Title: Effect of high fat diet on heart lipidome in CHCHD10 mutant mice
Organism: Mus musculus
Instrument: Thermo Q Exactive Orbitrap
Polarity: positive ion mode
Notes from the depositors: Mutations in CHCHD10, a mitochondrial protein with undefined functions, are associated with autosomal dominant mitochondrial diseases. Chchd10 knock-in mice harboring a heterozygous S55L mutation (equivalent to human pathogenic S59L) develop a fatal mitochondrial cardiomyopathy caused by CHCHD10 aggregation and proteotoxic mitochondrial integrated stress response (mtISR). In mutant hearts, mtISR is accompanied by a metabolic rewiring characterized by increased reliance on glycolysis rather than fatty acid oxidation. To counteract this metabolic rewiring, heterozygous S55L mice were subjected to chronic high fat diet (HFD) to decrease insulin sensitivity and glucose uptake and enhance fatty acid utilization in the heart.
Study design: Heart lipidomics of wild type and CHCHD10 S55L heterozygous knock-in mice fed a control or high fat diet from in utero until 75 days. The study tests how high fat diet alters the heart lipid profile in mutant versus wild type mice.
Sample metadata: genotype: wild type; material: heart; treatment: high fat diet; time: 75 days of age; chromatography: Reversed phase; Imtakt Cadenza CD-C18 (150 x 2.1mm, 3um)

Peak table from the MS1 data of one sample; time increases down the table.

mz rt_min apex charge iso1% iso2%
947.7712 19.97 2.7e5 - - -
900.8005 19.97 2.5e5 - - -
904.5999 19.97 2.3e5 - - -
876.5868 19.97 2.1e5 - - -
804.5891 19.99 3.9e6 1 51 -
798.5396 19.99 1.6e6 1 54 -
622.5401 19.99 7.5e5 - - -
827.6178 19.99 7.5e5 - - -
928.7391 19.99 4.5e5 1 75 -
724.5638 19.99 3.6e5 - - -
721.5928 19.99 3.5e5 - - -
491.4288 19.99 3.0e5 - - -
832.5228 19.99 2.7e5 - - -
997.6823 19.99 2.6e5 - - -
832.6552 19.99 2.2e5 - - -
808.5830 20.01 3.2e6 1 44 -
372.3188 20.01 1.1e6 1 19 -
832.5829 20.01 1.0e6 - - -
895.5744 20.01 8.0e5 - - -
858.5976 20.01 6.3e5 1 54 -
775.6048 20.01 5.8e5 - - -
766.5367 20.01 4.6e5 - - -
637.5562 20.03 6.5e5 1 36 -
876.7994 20.03 4.6e5 - - -
819.6418 20.03 4.5e5 - - -
704.5949 20.03 4.5e5 1 45 -
1050.8364 20.03 4.3e5 - - -
474.4023 20.03 3.1e5 - - -
560.5403 20.03 2.9e5 - - -
383.3304 20.03 2.9e5 - - -
915.7258 20.03 2.5e5 - - -
387.2893 20.03 2.4e5 - - -
627.4960 20.03 2.2e5 - - -
710.5708 20.05 2.7e6 1 53 16
816.5254 20.05 2.0e6 1 50 21
822.5388 20.05 1.4e6 1 59 -
540.5346 20.05 7.3e5 1 35 -
715.5275 20.05 6.9e5 - - -
1155.8016 20.05 6.7e5 1 53 -
716.5302 20.05 5.2e5 - - -
732.5810 20.05 4.9e5 - - -
896.6475 20.05 4.6e5 1 67 -
855.6580 20.05 4.4e5 - - -
879.6970 20.05 4.1e5 1 61 -
732.6090 20.05 3.8e5 - - -
731.5007 20.05 3.7e5 1 60 -
578.5507 20.05 3.5e5 - - -
801.6198 20.05 3.3e5 - - -
818.5981 20.05 3.1e5 1 51 -
623.5438 20.05 3.0e5 - - -
579.5340 20.05 3.0e5 - - -
717.5901 20.05 2.6e5 - - -
577.5190 20.05 2.5e5 - - -
510.2978 20.05 2.2e5 - - -
742.5364 20.06 1.0e6 1 57 -
890.6630 20.06 5.9e5 1 64 -
723.5103 20.06 3.7e5 - - -
755.6205 20.06 2.6e5 - - -
793.6130 20.08 2.9e6 1 68 -
822.5995 20.08 1.5e6 - - -
757.6274 20.08 4.4e5 - - -
912.7431 20.08 3.5e5 1 79 -
369.3514 20.08 3.1e5 - - -
730.6100 20.08 2.3e5 - - -
768.6282 20.08 2.1e5 - - -
828.6477 20.10 4.0e6 1 65 22
790.5347 20.12 1.9e6 1 45 -
605.5509 20.12 1.5e6 1 47 -
784.5259 20.12 1.3e6 1 50 15
670.5610 20.12 5.8e5 - - -
1156.7640 20.12 4.1e5 1 67 -
864.6470 20.14 4.5e6 1 58 -
754.6181 20.14 4.6e5 - - -
1134.7877 20.14 4.0e5 1 65 -
886.6302 20.14 3.9e5 1 72 -
806.5091 20.14 3.7e5 - - -
686.4394 20.14 2.5e5 - - -
853.6770 20.16 2.9e6 1 49 9
833.6059 20.16 9.1e5 - - -
870.6325 20.16 6.7e5 1 49 -
792.5877 20.16 5.7e5 - - -
716.5582 20.16 4.5e5 1 50 -
856.6808 20.16 2.9e5 1 79 -
824.6127 20.18 3.3e6 1 51 18
766.5752 20.18 2.8e6 1 44 24
707.5011 20.18 2.6e6 1 55 17
424.4146 20.18 3.5e5 - - -
869.6748 20.18 2.7e5 - - -
776.6156 20.20 3.8e6 1 52 -
783.6335 20.20 1.5e6 1 46 -
799.6044 20.20 8.0e5 - - -
553.3898 20.20 5.5e5 - - -
685.4364 20.20 4.8e5 - - -
614.5539 20.20 3.9e5 - - -
878.6611 20.20 3.3e5 - - -
726.6240 20.20 3.3e5 1 48 -
919.7420 20.20 2.6e5 - - -
848.6176 20.20 2.4e5 - - -
655.4698 20.22 2.6e6 1 40 13
872.7175 20.22 1.8e6 1 59 19
558.5092 20.22 9.6e5 - - -
1130.7519 20.22 7.2e5 1 79 -
1108.7715 20.22 5.2e5 1 80 -
945.7566 20.22 2.8e5 - - -
810.5375 20.22 2.7e5 - - -
694.5358 20.22 2.4e5 - - -
733.5579 20.22 2.1e5 - - -
617.5140 20.24 1.8e6 1 47 12
563.4646 20.24 1.6e6 1 32 -
862.6296 20.24 1.6e6 1 62 -
827.6599 20.24 1.1e6 - - -
523.4718 20.24 7.7e5 1 38 -
835.6640 20.24 7.3e5 1 41 -
888.6455 20.24 6.3e5 1 57 -
700.5685 20.24 5.1e5 - - -
579.4383 20.24 4.8e5 1 43 -
702.6043 20.24 3.5e5 - - -
909.5896 20.24 3.4e5 - - -
708.5775 20.24 2.1e5 - - -
813.6830 20.26 5.3e6 1 48 17
822.6354 20.26 4.0e6 1 58 -
778.6165 20.26 2.7e6 1 45 22
756.6332 20.26 1.8e6 1 51 24
625.5190 20.26 8.0e5 1 49 -
599.5037 20.26 6.0e5 1 53 -
361.2733 20.26 5.0e5 - - -
880.6131 20.26 4.3e5 - - -
589.4801 20.28 3.8e6 1 42 9
549.4875 20.28 2.3e6 1 37 9
605.4541 20.28 1.4e6 1 37 -
285.2420 20.28 6.5e5 - - -
738.6232 20.28 5.8e5 1 54 -
1006.8131 20.28 3.8e5 1 63 -
874.5708 20.28 2.9e5 - - -
591.5687 20.28 2.6e5 - - -
750.4889 20.28 2.4e5 - - -
643.5293 20.30 4.2e6 1 43 10
852.5868 20.30 2.0e6 1 65 22
1189.7647 20.30 1.1e6 1 73 20
794.6439 20.30 9.9e5 - - -
1171.7548 20.30 3.6e5 1 66 -
697.3650 20.32 1.3e6 1 30 -
736.5864 20.32 1.3e6 1 37 21
922.2894 20.32 6.1e5 1 82 71
651.5340 20.32 4.3e5 1 37 -
902.7080 20.32 2.5e5 - - -
669.5449 20.34 2.1e6 1 45 14
825.6865 20.34 8.6e5 1 80 -
387.2892 20.34 5.1e5 - - -
872.6499 20.34 3.9e5 - - -
741.5429 20.34 3.8e5 - - -
696.5756 20.34 2.9e5 - - -
311.2576 20.36 1.2e6 1 25 -
674.6446 20.36 4.6e5 1 38 -
632.5279 20.36 3.7e5 1 49 -
567.4980 20.36 3.3e5 - - -
848.7691 20.36 2.6e5 - - -
916.6786 20.38 1.1e6 1 66 33
876.6835 20.40 2.2e6 1 59 -
854.6611 20.40 5.6e5 - - -
742.5744 20.40 4.3e5 1 55 -
881.7101 20.40 4.1e5 1 59 -
664.5731 20.40 3.9e5 - - -
874.7844 20.40 3.2e5 - - -
918.7387 20.40 3.2e5 - - -
722.5926 20.40 2.9e5 - - -
482.4046 20.40 2.9e5 - - -
526.2928 20.40 2.4e5 - - -
676.9992 20.40 2.3e5 - - -
821.6498 20.42 4.7e6 1 42 -
842.5444 20.42 2.5e6 1 50 22
798.6368 20.42 1.6e6 - - -
818.5434 20.42 1.2e6 1 56 24
905.7101 20.42 5.7e5 1 73 -
733.5160 20.42 3.2e5 - - -
661.9512 20.42 2.7e5 - - -
516.4161 20.42 2.3e5 - - -
530.3238 20.42 2.2e5 - - -
848.5536 20.44 1.6e6 1 50 -
770.6031 20.44 1.5e6 1 50 -
496.5087 20.44 2.3e5 - - -
873.6519 20.44 2.2e5 - - -
712.5869 20.46 2.7e6 1 51 -
890.6626 20.46 1.5e6 1 60 -
717.5425 20.46 8.7e5 1 54 55
846.6344 20.46 5.8e5 1 56 -
806.6473 20.46 5.6e5 - - -
684.5797 20.46 4.0e5 - - -
264.2679 20.46 3.1e5 - - -
914.7221 20.46 2.5e5 - - -
606.6544 20.46 2.5e5 - - -
1181.0390 20.48 4.6e6 1 86 36
604.5065 20.48 2.4e6 1 40 10
1154.0754 20.48 2.3e6 1 82 32
610.5850 20.48 1.2e6 1 54 26
1132.0926 20.48 6.4e5 1 56 -
672.5558 20.48 4.7e5 1 40 -
922.7677 20.48 3.4e5 1 56 -
753.6408 20.48 3.0e5 - - -
438.3788 20.48 2.2e5 - - -
